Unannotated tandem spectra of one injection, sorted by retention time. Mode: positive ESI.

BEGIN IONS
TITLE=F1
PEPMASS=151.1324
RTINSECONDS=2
93.0660 41
94.0651 68
97.9671 57
106.0653 58
120.0808 131
122.0572 56
122.0946 43
124.0862 61
128.9638 58
132.0113 67
134.0963 455
135.1046 999
136.1082 94
137.1118 54
140.9886 31
141.9615 60
146.9606 41
148.1113 94
151.1293 368
END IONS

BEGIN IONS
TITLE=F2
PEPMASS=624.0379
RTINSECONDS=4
331.9538 24
351.9637 24
393.9690 44
395.9680 21
413.9754 27
415.9731 28
455.9884 41
475.9931 24
477.9854 38
540.0068 102
558.0139 44
622.0293 999
624.0309 27
END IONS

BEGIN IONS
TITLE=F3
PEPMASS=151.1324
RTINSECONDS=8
93.0737 21
103.0513 23
106.0656 21
107.0765 24
108.0813 21
109.0051 22
117.0675 21
118.0656 24
119.0787 21
120.0798 106
124.0174 24
132.0063 43
133.0961 21
134.0951 363
135.1042 999
135.1451 23
136.1080 151
148.1064 24
149.1229 22
151.1306 186
END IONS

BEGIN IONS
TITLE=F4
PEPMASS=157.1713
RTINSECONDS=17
88.0216 104
94.0160 266
96.0228 115
98.9822 59
100.0782 83
102.0911 117
103.0229 228
105.0256 108
109.0549 90
112.0274 999
112.9920 83
113.0290 101
113.1114 45
113.9915 83
121.0325 54
131.0000 205
132.0055 113
133.0594 68
134.0599 106
137.0046 95
138.0545 104
140.1421 268
141.0642 47
141.1493 88
145.0752 88
149.0121 54
155.0805 92
155.1019 113
157.1686 289
END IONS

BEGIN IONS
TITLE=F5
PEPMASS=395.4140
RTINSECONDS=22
131.0088 143
133.0547 77
137.0441 112
140.1485 87
159.0241 300
160.0305 84
162.0231 76
179.0379 89
198.9516 115
203.0115 94
209.0358 96
213.0051 79
219.0129 110
236.1163 77
242.0677 76
257.0976 999
258.1000 224
263.0771 81
283.0289 110
283.8498 74
285.1758 76
286.0671 105
291.0162 76
293.0500 81
299.0286 76
301.0245 91
303.0686 76
314.0522 96
320.0409 87
321.9949 79
323.1065 94
327.1363 104
373.2588 97
376.0439 77
379.9867 87
393.2981 79
END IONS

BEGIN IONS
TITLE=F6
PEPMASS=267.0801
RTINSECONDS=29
126.0222 288
131.0022 229
135.1126 258
136.0601 741
137.0414 353
145.0415 313
148.0894 229
150.0722 278
152.0568 343
155.0795 293
161.0088 333
165.0798 253
174.0141 298
177.0569 313
183.0707 278
186.1343 268
188.0480 323
190.0290 268
191.0510 278
193.0754 224
196.0345 298
197.0585 253
198.9768 472
199.0442 303
203.0789 999
204.0817 333
207.0632 239
213.0661 343
225.0477 253
229.0568 273
233.0773 268
242.0522 268
243.0813 412
245.0120 298
245.0493 338
253.0643 288
END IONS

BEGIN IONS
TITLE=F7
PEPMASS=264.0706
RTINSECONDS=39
98.0616 177
107.0503 175
121.0916 140
123.0463 137
125.0687 134
127.0274 155
129.0632 127
136.0821 195
139.0082 134
146.0404 147
146.9967 140
149.0336 137
150.0186 152
169.0941 147
172.0716 142
176.0917 160
181.0947 634
182.0973 129
187.0614 167
190.9960 145
191.0868 160
192.9953 137
193.1059 140
198.9741 129
203.0775 999
204.9444 165
207.0438 147
214.0609 147
221.0351 145
221.0900 132
235.0698 302
237.0500 140
241.0532 137
241.0783 142
255.0701 134
264.0729 134
END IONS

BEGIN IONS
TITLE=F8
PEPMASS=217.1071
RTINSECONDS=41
107.0483 113
109.0716 96
128.9841 106
131.9666 133
135.0017 92
146.0548 123
146.9944 49
151.0319 98
152.9481 147
160.9912 119
168.1135 131
172.1317 78
174.9921 61
177.0066 162
177.1655 117
177.8974 94
177.9292 96
187.0533 80
188.1245 98
189.0619 121
193.0008 102
193.0893 125
197.9760 82
205.1382 96
207.0266 111
217.1042 999
END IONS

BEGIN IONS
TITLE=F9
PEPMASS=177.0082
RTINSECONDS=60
102.0428 89
103.0547 163
104.0570 192
106.9906 210
115.9675 127
116.9878 316
118.0677 124
122.9845 118
130.0639 999
130.9999 195
132.0054 186
132.9973 171
133.9285 118
134.9946 148
135.9444 136
136.0511 201
137.0162 151
138.0478 183
140.9506 160
141.1043 139
142.9733 160
145.0568 210
149.0985 245
150.0198 160
153.0539 136
154.0230 225
156.0635 186
157.0746 301
158.0027 139
158.0653 186
158.9648 98
159.0903 157
161.0720 171
171.0237 213
174.9841 239
175.1843 157
END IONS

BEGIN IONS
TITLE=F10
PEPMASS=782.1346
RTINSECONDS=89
117.0589 66
143.0662 42
144.0807 999
145.0853 201
159.0351 66
161.1058 690
162.1092 138
162.9872 57
314.0699 67
335.1835 77
339.9919 46
346.9925 82
445.3778 57
456.9389 70
463.8824 53
477.9742 44
540.0328 77
580.0594 63
591.9880 44
619.5732 82
622.0311 379
622.1469 45
622.3058 49
623.0344 145
624.0446 68
625.8257 63
634.9247 63
641.8185 50
644.0063 57
644.0581 50
645.9645 63
687.9921 42
724.5250 59
734.3558 50
738.9363 55
750.0137 49
END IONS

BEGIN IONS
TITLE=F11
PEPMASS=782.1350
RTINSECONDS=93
69.0425 48
91.0534 52
117.0695 63
118.0644 52
143.0781 53
144.0814 999
145.0856 135
145.9634 47
161.1058 394
162.0332 57
287.0711 46
298.1071 52
314.0770 78
345.0046 62
349.8306 52
374.9796 62
378.8084 51
379.8510 49
458.9022 51
468.3854 61
484.9436 77
489.8513 56
526.0513 72
540.0099 53
545.9086 50
586.9532 48
602.0189 53
609.3763 68
622.0248 298
623.0260 55
626.7521 53
645.0241 49
685.3690 46
721.9614 51
740.9448 49
762.9671 51
END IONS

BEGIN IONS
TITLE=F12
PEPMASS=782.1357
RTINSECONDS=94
117.0589 49
143.0729 92
144.0804 999
145.0817 97
161.1067 414
162.1080 178
163.0609 64
163.1117 73
197.1256 51
322.8741 37
415.9676 46
459.4011 42
477.9742 52
491.0237 34
497.0040 40
502.1863 60
540.0052 34
555.9235 47
559.0247 53
572.8776 41
586.8904 64
605.2320 41
621.1297 45
622.0291 378
622.0774 71
623.0226 77
623.0620 81
692.1169 49
705.4636 50
705.9923 35
711.6352 46
715.8621 37
717.0714 47
721.2128 51
730.9998 38
740.9664 42
END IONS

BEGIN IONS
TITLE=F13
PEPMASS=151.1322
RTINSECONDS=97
106.0683 53
117.0696 76
120.0793 185
121.0828 71
131.9997 48
133.8755 54
134.0975 439
135.1029 999
135.1596 79
136.1016 200
143.9268 65
151.1315 222
END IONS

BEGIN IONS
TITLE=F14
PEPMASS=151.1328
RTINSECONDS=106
106.0663 137
107.0730 120
110.9754 153
116.9448 120
119.0743 148
120.0800 312
121.0303 151
122.0197 99
128.9841 131
132.0043 227
134.0966 558
135.0017 140
135.1031 999
135.1590 145
136.1077 421
149.0525 120
151.1311 701
END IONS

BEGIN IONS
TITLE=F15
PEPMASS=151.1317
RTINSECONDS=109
93.0333 122
93.0736 70
104.0082 87
106.0642 68
109.0860 120
110.0072 120
110.9753 66
116.9706 82
120.0818 290
120.1320 42
121.0827 76
132.0019 96
132.0831 66
134.0957 354
135.1038 999
136.1089 90
148.1063 92
151.1299 382
END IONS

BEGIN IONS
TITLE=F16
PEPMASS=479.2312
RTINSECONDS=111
131.0012 46
150.9487 57
156.0326 57
176.0097 55
179.1177 99
194.0000 66
211.0432 59
212.9760 47
217.0938 50
223.0574 48
241.0778 65
244.0254 56
253.0864 123
254.0986 65
267.0721 68
271.0923 72
273.0703 66
280.0135 60
281.0796 87
283.1044 999
284.1095 135
289.1145 68
299.0892 170
300.0972 97
315.0616 56
317.1016 133
317.1421 85
318.1069 55
335.0849 50
357.1153 48
387.2405 62
407.1039 51
448.8493 59
458.5055 48
462.2290 47
477.1941 86
END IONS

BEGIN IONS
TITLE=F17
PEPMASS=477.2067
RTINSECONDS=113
179.0112 31
180.1206 32
197.1255 36
216.0775 31
220.1158 29
235.0764 46
236.0796 30
240.9790 29
253.0894 29
254.0860 30
261.1214 34
271.0969 40
279.1517 31
280.0950 59
281.0784 173
282.0772 34
283.1039 999
284.1091 178
289.1029 53
299.0898 203
300.0989 72
301.1126 37
307.1192 32
317.1007 110
318.1089 44
319.0340 29
324.1411 27
343.1144 31
381.1552 27
389.1698 30
431.1956 26
446.0413 43
454.5383 29
475.1893 28
475.3279 34
477.1999 68
END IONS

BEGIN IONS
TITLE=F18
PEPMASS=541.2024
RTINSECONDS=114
155.0746 22
283.1053 999
284.1082 126
299.0664 160
300.0710 40
301.1128 20
317.0794 167
318.0828 22
330.0983 20
335.0924 136
336.0952 35
345.0750 240
346.0797 31
346.1576 49
347.1098 24
363.0842 185
364.0899 57
510.1756 23
525.2039 23
END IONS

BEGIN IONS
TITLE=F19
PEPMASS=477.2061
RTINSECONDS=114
107.0503 26
151.1175 28
197.1245 30
201.0230 26
203.0597 26
209.0416 27
211.0404 25
214.1103 25
216.0617 81
218.9746 31
219.1103 27
231.0309 27
235.0728 37
236.0797 26
237.1113 26
253.0853 84
257.1425 27
261.1321 27
268.0847 32
271.0941 89
280.0991 119
281.0764 128
283.1053 999
284.1047 126
289.0674 27
289.1059 66
299.0911 182
301.1279 26
309.0536 32
317.1022 129
318.1012 58
346.6552 31
388.0988 25
449.1532 24
456.5447 24
477.2032 40
END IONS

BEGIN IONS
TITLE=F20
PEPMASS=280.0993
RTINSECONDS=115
93.0314 401
109.0653 408
110.0506 415
144.9937 316
147.0257 359
154.0750 331
159.0803 535
167.1189 429
168.1186 331
169.0282 380
175.1475 352
189.1111 359
194.0057 316
195.1662 359
197.1282 316
199.9888 380
202.0401 443
219.1089 443
220.1158 366
221.1116 338
224.0842 493
230.1485 443
233.0773 366
233.1290 359
234.1163 549
236.9397 338
237.0500 338
237.1169 401
238.0316 520
241.8789 324
243.1301 415
246.1285 387
261.1220 999
262.1323 338
266.1052 324
271.1008 450
END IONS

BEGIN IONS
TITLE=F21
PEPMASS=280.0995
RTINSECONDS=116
98.0557 243
107.0475 474
113.0712 307
125.0078 260
126.0201 205
136.0754 389
137.0955 201
148.0434 256
153.9564 209
154.0207 209
162.0279 230
168.0000 230
169.0049 269
178.8862 218
179.0060 226
180.0432 265
186.0394 201
187.0233 239
188.1081 243
193.0161 273
193.9115 226
211.0364 256
217.1321 260
219.1099 943
222.0452 256
233.1320 248
237.0838 239
238.1053 226
238.9567 290
250.1224 235
253.0843 248
255.1328 205
258.1329 303
261.1215 205
278.1752 239
280.0984 999
END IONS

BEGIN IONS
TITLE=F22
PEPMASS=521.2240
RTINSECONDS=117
107.0492 22
136.0765 111
147.0449 23
155.0811 50
233.1273 46
261.1232 999
262.1263 176
263.1262 41
317.0981 22
477.1992 25
519.2267 20
END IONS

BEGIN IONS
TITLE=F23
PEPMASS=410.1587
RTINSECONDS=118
125.0679 75
136.0755 90
153.0762 138
155.0826 70
188.1054 78
198.1300 100
211.1416 80
212.0507 88
215.1192 160
246.0225 76
253.0803 96
256.0524 116
265.0695 98
271.0649 71
274.0152 85
279.9572 95
280.0975 999
282.0930 118
284.1015 91
285.0785 111
299.0736 231
301.0695 75
317.0816 183
321.2099 71
322.0486 85
329.1120 176
335.0927 234
339.9884 90
347.1076 91
348.1056 83
359.0739 75
372.0527 71
372.1218 93
373.1014 80
374.0707 75
387.2331 95
END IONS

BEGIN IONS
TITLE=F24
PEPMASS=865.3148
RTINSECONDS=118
199.0331 131
283.1028 108
299.0685 676
300.0655 159
316.0447 108
317.0789 613
318.0717 217
335.0912 607
336.1075 121
337.0992 141
342.0597 121
343.0815 110
345.0746 829
346.0792 394
346.2158 108
349.0265 129
349.0941 131
353.0841 131
362.0783 116
363.0846 999
363.1394 125
364.0935 304
366.1052 112
367.0714 141
381.0817 139
415.0591 108
450.1324 112
453.0845 125
541.5929 116
559.1822 290
577.1664 118
603.1823 118
605.1927 772
606.1920 427
607.1918 145
655.6925 110
END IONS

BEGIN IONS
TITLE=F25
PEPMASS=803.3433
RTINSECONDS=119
181.0458 84
261.1223 155
280.0967 911
281.1007 68
282.0556 102
283.1046 999
284.1071 395
299.0692 226
300.0724 107
301.0702 118
302.1136 66
304.0085 80
317.0803 281
317.1247 81
335.0903 262
345.0738 585
346.0738 212
363.0852 534
365.0952 132
377.0172 70
378.0342 68
410.1539 568
410.6562 359
411.1505 89
411.6536 84
412.6704 70
431.6796 74
453.0760 86
540.2097 214
540.7146 159
541.2023 124
543.2104 99
559.1817 197
605.1874 204
606.1895 124
624.2040 81
END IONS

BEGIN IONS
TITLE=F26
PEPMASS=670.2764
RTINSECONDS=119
227.0733 101
229.0690 87
266.9554 106
272.9095 108
280.0953 999
280.2003 117
280.8970 92
281.1021 117
282.0878 175
283.1036 110
291.1081 106
299.0597 92
299.0982 94
317.0716 171
335.0945 105
336.1243 88
357.1043 97
382.0303 103
385.0613 130
410.1539 925
410.6530 364
410.8168 112
411.1549 272
413.0626 119
413.1597 115
413.2620 166
419.1683 150
429.0249 101
448.1628 105
459.0516 112
496.2192 94
540.7364 96
541.2224 108
583.2130 97
583.3716 92
623.0353 92
END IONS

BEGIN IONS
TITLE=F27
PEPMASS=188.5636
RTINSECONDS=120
107.0490 325
117.9974 92
124.0063 99
128.0028 92
128.9841 110
130.0282 117
137.0474 120
137.0731 128
138.0712 95
146.0517 197
149.0306 94
149.1229 102
150.0376 217
154.0528 90
159.0411 327
165.0441 107
167.9768 110
168.0494 652
168.1057 110
168.1238 112
169.0567 130
170.0414 102
170.1452 117
171.0108 105
171.0394 99
173.0756 94
175.0264 89
176.0441 100
176.9034 90
177.0546 999
178.0514 120
178.9634 113
180.0608 94
183.0223 90
183.0426 92
186.9662 89
END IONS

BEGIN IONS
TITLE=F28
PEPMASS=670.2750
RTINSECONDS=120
252.0966 98
261.1223 238
280.0960 999
281.1038 87
314.0735 90
334.0477 93
335.0852 76
337.0882 110
349.1163 75
351.0638 70
353.1177 110
367.0620 86
386.0987 78
401.1010 84
408.0180 75
409.0963 82
409.2008 110
410.1508 604
410.6573 338
411.1542 89
413.1619 117
413.2618 139
413.6816 110
427.0567 72
495.2487 93
496.0330 75
540.2089 98
540.3060 128
541.2084 75
542.2228 81
543.1686 70
553.0415 73
578.1965 82
605.1733 73
622.0291 171
623.0337 128
END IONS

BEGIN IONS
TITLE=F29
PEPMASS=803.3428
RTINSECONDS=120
183.1031 123
261.1196 137
280.0959 818
281.1041 108
282.0823 141
283.1059 999
284.1076 227
285.0986 117
299.0696 112
317.0766 156
335.0914 172
345.0718 348
345.1747 92
348.0901 112
351.0135 95
362.0721 108
363.0855 163
364.1033 93
410.1525 750
410.6597 381
411.1611 130
412.6582 106
418.0770 134
419.1642 132
496.1926 90
506.7368 99
540.0609 117
540.2094 115
541.1801 176
543.2440 145
544.1988 103
545.5972 110
563.5512 139
605.1917 105
606.1905 200
610.1725 108
END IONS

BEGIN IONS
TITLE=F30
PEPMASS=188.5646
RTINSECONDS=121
104.0469 119
104.9481 130
107.0498 291
108.0141 115
117.9390 122
122.0351 113
124.9789 148
128.0440 132
129.9533 130
134.0623 143
134.9808 137
137.0477 135
139.9931 122
141.0358 156
144.9553 156
145.0440 145
146.0524 165
147.0161 217
147.0450 128
149.1229 130
150.0369 226
152.0658 115
159.0436 423
162.9694 115
163.9516 126
164.0586 132
165.0394 126
167.0366 137
168.0477 919
168.1252 128
170.0466 161
172.0037 198
173.1253 143
175.0055 182
177.0558 999
181.9577 135
END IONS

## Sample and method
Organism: Fusobacterium nucleatum
MS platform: maXis
Preparation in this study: Biofilm ethyl acetate extraction, then acetonitrile/methanol; UHPLC Kinetex C18 with maXis qTOF, positive ESI, m/z 100-2000, data-dependent MS/MS.
This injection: material: biofilm extract
Project: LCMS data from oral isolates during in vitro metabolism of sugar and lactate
